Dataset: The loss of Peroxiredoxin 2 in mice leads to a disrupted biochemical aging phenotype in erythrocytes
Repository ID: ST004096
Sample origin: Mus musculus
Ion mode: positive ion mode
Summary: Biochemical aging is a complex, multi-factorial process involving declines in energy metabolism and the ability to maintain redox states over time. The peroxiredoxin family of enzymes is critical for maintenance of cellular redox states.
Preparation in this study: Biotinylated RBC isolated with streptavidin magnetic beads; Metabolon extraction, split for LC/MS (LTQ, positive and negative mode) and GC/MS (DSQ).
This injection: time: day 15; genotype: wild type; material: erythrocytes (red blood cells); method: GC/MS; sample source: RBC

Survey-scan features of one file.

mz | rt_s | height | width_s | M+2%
188.9 | 1066 | 6.6e4 | 1 | -
131.0 | 1067 | 6.2e4 | 3 | -
72.5 | 1067 | 2.6e5 | 3 | -
325.5 | 1067 | 6.1e4 | 1 | -
194.3 | 1067 | 7.2e4 | 2 | -
145.1 | 1067 | 7.1e4 | 2 | -
340.5 | 1068 | 1.1e5 | 2 | -
431.1 | 1068 | 6.0e4 | 3 | -
279.3 | 1068 | 7.1e4 | 3 | -
145.7 | 1068 | 6.5e4 | 2 | -
354.4 | 1068 | 6.1e4 | 1 | -
149.1 | 1068 | 1.0e5 | 1 | -
178.2 | 1068 | 6.4e4 | 1 | -
343.1 | 1068 | 1.1e5 | 4 | -
205.5 | 1069 | 1.6e5 | 2 | -
190.4 | 1069 | 6.4e4 | 1 | -
328.1 | 1069 | 7.7e4 | 2 | -
77.1 | 1069 | 7.1e4 | 4 | -
92.8 | 1069 | 6.2e4 | 3 | -
354.8 | 1070 | 1.3e5 | 2 | -
97.1 | 1070 | 7.2e4 | 2 | -
206.0 | 1070 | 2.2e5 | 3 | -
280.5 | 1070 | 1.1e5 | 2 | -
204.3 | 1070 | 9.2e4 | 6 | -
356.2 | 1070 | 7.3e4 | 2 | -
268.1 | 1071 | 9.1e4 | 3 | -
431.1 | 1071 | 8.5e4 | 2 | -
71.3 | 1071 | 6.1e4 | 4 | -
415.1 | 1072 | 9.0e4 | 3 | -
72.0 | 1072 | 1.2e5 | 5 | -
134.1 | 1072 | 1.1e5 | 2 | -
266.4 | 1072 | 9.7e4 | 1 | -
132.5 | 1072 | 7.6e4 | 1 | -
401.2 | 1072 | 7.3e4 | 2 | -
324.7 | 1072 | 7.1e4 | 2 | -
132.8 | 1073 | 1.3e5 | 2 | -
177.0 | 1073 | 1.2e5 | 3 | -
326.3 | 1073 | 7.7e4 | 3 | -
268.2 | 1074 | 7.1e4 | 2 | -
222.2 | 1074 | 7.0e4 | 2 | -
177.9 | 1074 | 6.2e4 | 2 | -
204.7 | 1074 | 1.1e5 | 6 | -
284.2 | 1074 | 9.0e4 | 2 | -
210.1 | 1075 | 7.8e4 | 1 | -
339.7 | 1075 | 7.6e4 | 2 | -
97.1 | 1075 | 7.4e4 | 2 | -
179.1 | 1075 | 6.0e4 | 1 | -
205.2 | 1075 | 1.3e5 | 3 | -
431.2 | 1075 | 6.5e4 | 5 | -
325.1 | 1076 | 1.4e5 | 7 | -
206.0 | 1076 | 1.8e5 | 2 | -
401.1 | 1076 | 9.2e4 | 2 | -
145.2 | 1076 | 6.6e4 | 3 | -
72.4 | 1077 | 2.8e5 | 2 | -
148.1 | 1077 | 1.3e5 | 6 | -
265.9 | 1077 | 7.3e4 | 2 | -
428.7 | 1077 | 8.4e4 | 2 | -
194.1 | 1077 | 6.5e4 | 5 | -
191.9 | 1077 | 7.7e4 | 4 | -
72.1 | 1078 | 1.3e5 | 2 | -
268.0 | 1078 | 8.0e4 | 2 | -
162.9 | 1078 | 6.6e4 | 2 | -
193.1 | 1078 | 2.2e5 | 3 | -
219.3 | 1078 | 6.4e4 | 1 | -
132.3 | 1079 | 7.1e4 | 3 | -
401.0 | 1079 | 8.1e4 | 2 | -
118.9 | 1079 | 7.5e4 | 2 | -
66.2 | 1079 | 6.4e4 | 1 | -
192.2 | 1079 | 1.1e5 | 5 | -
328.0 | 1079 | 7.1e4 | 4 | -
253.2 | 1080 | 7.8e4 | 1 | -
195.1 | 1080 | 7.1e4 | 2 | -
204.0 | 1080 | 6.7e4 | 2 | -
178.1 | 1080 | 7.0e4 | 1 | -
324.2 | 1080 | 8.2e4 | 2 | -
117.1 | 1081 | 8.5e4 | 2 | -
219.2 | 1081 | 6.4e4 | 2 | -
66.9 | 1081 | 7.8e4 | 1 | -
223.2 | 1082 | 6.5e4 | 1 | -
338.9 | 1082 | 6.1e4 | 2 | -
